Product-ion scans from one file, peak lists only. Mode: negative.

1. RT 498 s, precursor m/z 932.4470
strong (over 25%): 77.988	100.129	142.843	152.995	163.135	223.818	253.217	279.233	283.265	288.851	359.237	450.890	685.591	714.514	767.195	772.574	785.996	848.484

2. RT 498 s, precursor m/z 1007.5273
strong (over 25%): 241.012	283.264	305.250	887.570
medium (5 to 25%): 78.959	152.996	223.001	419.255	581.312
weak (up to 5%): 599.319

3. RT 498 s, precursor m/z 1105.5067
strong (over 25%): 887.569
medium (5 to 25%): 152.996	241.012	283.264	305.249	419.257	581.308

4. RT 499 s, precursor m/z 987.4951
strong (over 25%): 96.960	283.264	305.250	889.576	987.491
medium (5 to 25%): 78.959	116.928	152.996	179.893	241.011	284.267	306.253	324.942	419.256	808.437	887.570	888.572	969.478

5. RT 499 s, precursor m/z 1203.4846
strong (over 25%): 887.570
medium (5 to 25%): 283.265	305.248	419.259
weak (up to 5%): 241.012

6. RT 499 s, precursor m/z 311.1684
strong (over 25%): 311.169
weak (up to 5%): 94.933	149.097	167.943	183.013	277.166

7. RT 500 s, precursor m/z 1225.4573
strong (over 25%): 887.570
medium (5 to 25%): 241.013	283.264	305.248	419.256
weak (up to 5%): 152.996	439.740	541.516	581.308

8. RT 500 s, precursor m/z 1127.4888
strong (over 25%): 283.264	305.249	887.570
medium (5 to 25%): 241.012	419.257	649.257	950.133
weak (up to 5%): 152.072	453.800

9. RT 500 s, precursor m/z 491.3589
strong (over 25%): 473.190
medium (5 to 25%): 50.049	79.893	285.088	300.821	441.462

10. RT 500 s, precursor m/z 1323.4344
strong (over 25%): 887.570
medium (5 to 25%): 138.152	241.013	283.264	305.249	516.763
weak (up to 5%): 126.913	147.126	363.351

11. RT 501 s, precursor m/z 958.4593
strong (over 25%): 279.233	281.248	740.522
medium (5 to 25%): 96.970	198.919	199.078	214.257	380.426	389.663	440.809	470.389	525.657	721.268	860.490

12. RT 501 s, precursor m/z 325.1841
strong (over 25%): 325.184
weak (up to 5%): 183.012	213.950	234.215

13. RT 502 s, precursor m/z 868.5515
strong (over 25%): 78.959	96.970
medium (5 to 25%): 87.880	117.884	184.084	219.164	476.024	850.548

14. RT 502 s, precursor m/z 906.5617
strong (over 25%): 78.959	96.970
medium (5 to 25%): 109.083	499.730	516.719

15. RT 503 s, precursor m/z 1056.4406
strong (over 25%): 198.918	216.927	279.232	281.249	838.552	860.484
medium (5 to 25%): 96.969	105.906	147.959	197.975	228.217	344.855	556.366	740.518

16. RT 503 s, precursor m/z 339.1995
strong (over 25%): 339.200
weak (up to 5%): 53.976	102.031	134.833	177.930	314.087

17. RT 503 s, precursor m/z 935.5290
strong (over 25%): 255.234	837.554
medium (5 to 25%): 72.019	96.960	119.958	140.066	166.009	191.083	230.928	241.011	283.265	419.258	618.450

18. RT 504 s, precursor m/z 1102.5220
strong (over 25%): 78.959	96.970	562.189	722.396	903.542
medium (5 to 25%): 290.252	327.406	398.471	414.066	633.864

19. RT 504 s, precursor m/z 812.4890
strong (over 25%): 253.217	255.233	279.233	283.264	303.233	714.508
medium (5 to 25%): 78.958	96.969	152.996	281.247	305.249	419.258	725.512	752.563
weak (up to 5%): 437.268

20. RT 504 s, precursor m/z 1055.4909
strong (over 25%): 837.549
medium (5 to 25%): 230.162	283.265	731.369	820.924

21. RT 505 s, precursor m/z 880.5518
strong (over 25%): 78.959	96.970
medium (5 to 25%): 386.110	390.291	396.749	531.037	539.317	745.401

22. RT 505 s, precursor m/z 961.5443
strong (over 25%): 96.960	241.012	281.249	283.264	863.570
medium (5 to 25%): 152.996	419.256
weak (up to 5%): 96.970	297.038	581.311	646.904

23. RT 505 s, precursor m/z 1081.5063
strong (over 25%): 281.249	863.570
medium (5 to 25%): 241.012	283.265	419.257
weak (up to 5%): 581.312

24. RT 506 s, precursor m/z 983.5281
strong (over 25%): 241.012	281.248	283.264	863.569
medium (5 to 25%): 152.996	419.257	581.310
weak (up to 5%): 297.037	530.940	713.590

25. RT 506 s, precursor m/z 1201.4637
strong (over 25%): 863.569
medium (5 to 25%): 241.013	281.249	283.264
weak (up to 5%): 177.172	210.930	279.136	392.797	493.993	861.296	996.760

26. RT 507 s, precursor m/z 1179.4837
strong (over 25%): 863.568
medium (5 to 25%): 281.248	785.287	830.127
weak (up to 5%): 630.000	846.452	1012.372

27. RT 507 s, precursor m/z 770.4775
strong (over 25%): 227.202	253.217	672.500
medium (5 to 25%): 281.248

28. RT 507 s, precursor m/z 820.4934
strong (over 25%): 303.233	722.516
medium (5 to 25%): 259.242	418.272	436.283

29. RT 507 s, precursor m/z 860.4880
strong (over 25%): 152.996	241.012	281.249	283.265
medium (5 to 25%): 78.959	223.001	259.023	297.038	315.048	419.257	581.311
weak (up to 5%): 96.970

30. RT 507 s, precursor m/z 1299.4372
strong (over 25%): 863.570
medium (5 to 25%): 595.174	863.733	864.919
weak (up to 5%): 151.074	164.000	331.817

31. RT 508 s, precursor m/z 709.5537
strong (over 25%): 288.293
medium (5 to 25%): 124.888	241.217	369.866	395.890	469.680

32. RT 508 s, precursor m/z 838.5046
strong (over 25%): 78.959	152.996	255.233	279.233	281.248	283.264	305.249	331.265	419.257	740.526	751.529
medium (5 to 25%): 96.970	196.038	241.012	253.218	303.233	437.267	778.577

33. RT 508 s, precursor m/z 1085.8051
strong (over 25%): 281.249	283.265	463.248	1085.805
medium (5 to 25%): 78.959	96.970	152.996	216.929	415.797	851.497
weak (up to 5%): 85.034	137.921	762.762	763.179

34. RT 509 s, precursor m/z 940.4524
strong (over 25%): 96.970	303.233	722.517
medium (5 to 25%): 78.959	198.918	216.928	259.242	436.282	842.476

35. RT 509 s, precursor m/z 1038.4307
strong (over 25%): 96.969	216.929	303.233	722.518	842.474
medium (5 to 25%): 78.959	86.097	95.131	108.058	195.981	198.919	526.297	575.850	669.563	834.083

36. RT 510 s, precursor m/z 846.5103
strong (over 25%): 303.233	329.249	748.530
medium (5 to 25%): 285.261	305.250	418.276	436.283
weak (up to 5%): 96.969	259.244	462.302

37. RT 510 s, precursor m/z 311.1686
strong (over 25%): 311.169
weak (up to 5%): 127.039	149.928	157.062	162.873	183.010

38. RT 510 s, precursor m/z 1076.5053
strong (over 25%): 78.959	96.970	176.936
medium (5 to 25%): 194.947	880.552

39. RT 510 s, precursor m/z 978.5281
strong (over 25%): 78.959	96.970
medium (5 to 25%): 176.936	194.946

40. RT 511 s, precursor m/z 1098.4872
strong (over 25%): 78.959	96.970	198.918	216.929
medium (5 to 25%): 176.937	194.917	399.930	541.617	547.143	548.402	760.406	818.815	913.527	924.999

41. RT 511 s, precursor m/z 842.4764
strong (over 25%): 303.233
medium (5 to 25%): 96.970	169.850	216.141	279.233	281.249	293.249	294.327	294.895	307.087	629.225	640.380

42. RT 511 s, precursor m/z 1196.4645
strong (over 25%): 96.970	198.918	216.929
medium (5 to 25%): 314.904
weak (up to 5%): 185.180	528.757	748.674

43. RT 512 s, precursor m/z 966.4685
strong (over 25%): 96.970	303.234	329.249	748.528	868.489
medium (5 to 25%): 71.100	78.959	198.918	222.077	280.769	539.750	593.682

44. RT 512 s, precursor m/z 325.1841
strong (over 25%): 325.185
weak (up to 5%): 50.982	91.326	133.110	256.447

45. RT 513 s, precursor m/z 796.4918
strong (over 25%): 253.218
medium (5 to 25%): 281.248	462.299	698.514
weak (up to 5%): 541.148	710.864

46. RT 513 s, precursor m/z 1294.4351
strong (over 25%): 96.970	216.928
medium (5 to 25%): 120.139	140.097	198.918	314.905	430.195	521.195	657.134	661.486	687.651	700.790

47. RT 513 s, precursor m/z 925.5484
strong (over 25%): 96.970
medium (5 to 25%): 78.959	194.947	715.577	827.571
weak (up to 5%): 176.936

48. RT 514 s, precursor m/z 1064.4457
strong (over 25%): 78.959	96.969	198.918	216.929	303.234	748.532	868.495	1055.467
medium (5 to 25%): 76.916	76.960	158.208	193.864

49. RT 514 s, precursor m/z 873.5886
strong (over 25%): 241.012	333.280	377.247	873.592
medium (5 to 25%): 78.959	329.249	330.252	539.300	775.552
weak (up to 5%): 223.000	359.881	734.731

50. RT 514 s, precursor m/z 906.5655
strong (over 25%): 78.959	96.970

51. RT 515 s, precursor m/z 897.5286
strong (over 25%): 283.264	305.249	799.557
medium (5 to 25%): 152.996	511.308	591.511	853.912
weak (up to 5%): 283.034	409.656

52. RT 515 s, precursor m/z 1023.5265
strong (over 25%): 78.959	96.970	827.572
medium (5 to 25%): 176.936	194.946	715.572
weak (up to 5%): 126.079	163.976	221.914	538.628	540.902	925.609

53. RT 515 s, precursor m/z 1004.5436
strong (over 25%): 78.959	96.970
medium (5 to 25%): 176.936	194.947
weak (up to 5%): 324.685	422.480

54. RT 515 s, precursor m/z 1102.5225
strong (over 25%): 78.959	96.970	194.948
medium (5 to 25%): 176.937	275.278	906.565
weak (up to 5%): 535.584

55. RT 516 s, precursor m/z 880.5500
strong (over 25%): 78.959	96.970
medium (5 to 25%): 331.264

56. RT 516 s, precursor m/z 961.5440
strong (over 25%): 283.262	863.574
medium (5 to 25%): 76.088	90.993	96.960	96.970	143.917	253.080	299.911	452.949	594.494	808.379	894.672

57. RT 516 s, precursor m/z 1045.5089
strong (over 25%): 96.969	198.918	216.929
medium (5 to 25%): 78.892	78.959	111.952	236.123	259.110	262.861	305.863	351.712	528.454	541.018	578.427	593.179	890.117

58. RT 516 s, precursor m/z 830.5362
strong (over 25%): 78.959	96.970
medium (5 to 25%): 255.233	305.249	306.252

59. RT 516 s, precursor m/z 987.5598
strong (over 25%): 96.960	241.012	283.264	307.265	889.587
medium (5 to 25%): 96.970	152.996	223.001	419.257	581.309
weak (up to 5%): 78.959

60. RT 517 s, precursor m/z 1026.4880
strong (over 25%): 78.959	96.970	176.936
medium (5 to 25%): 194.946	830.534
weak (up to 5%): 198.918

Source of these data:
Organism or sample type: Homo sapiens
Acquired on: Thermo Q Exactive Orbitrap
Preparation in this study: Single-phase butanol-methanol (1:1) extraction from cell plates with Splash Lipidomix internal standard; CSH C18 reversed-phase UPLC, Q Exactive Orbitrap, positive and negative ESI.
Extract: butanol-methanol (1:1)
Strain: LNCaP AI
Material: LNCaP AI cells
Method: negative polarity, reversed-phase C18
Sample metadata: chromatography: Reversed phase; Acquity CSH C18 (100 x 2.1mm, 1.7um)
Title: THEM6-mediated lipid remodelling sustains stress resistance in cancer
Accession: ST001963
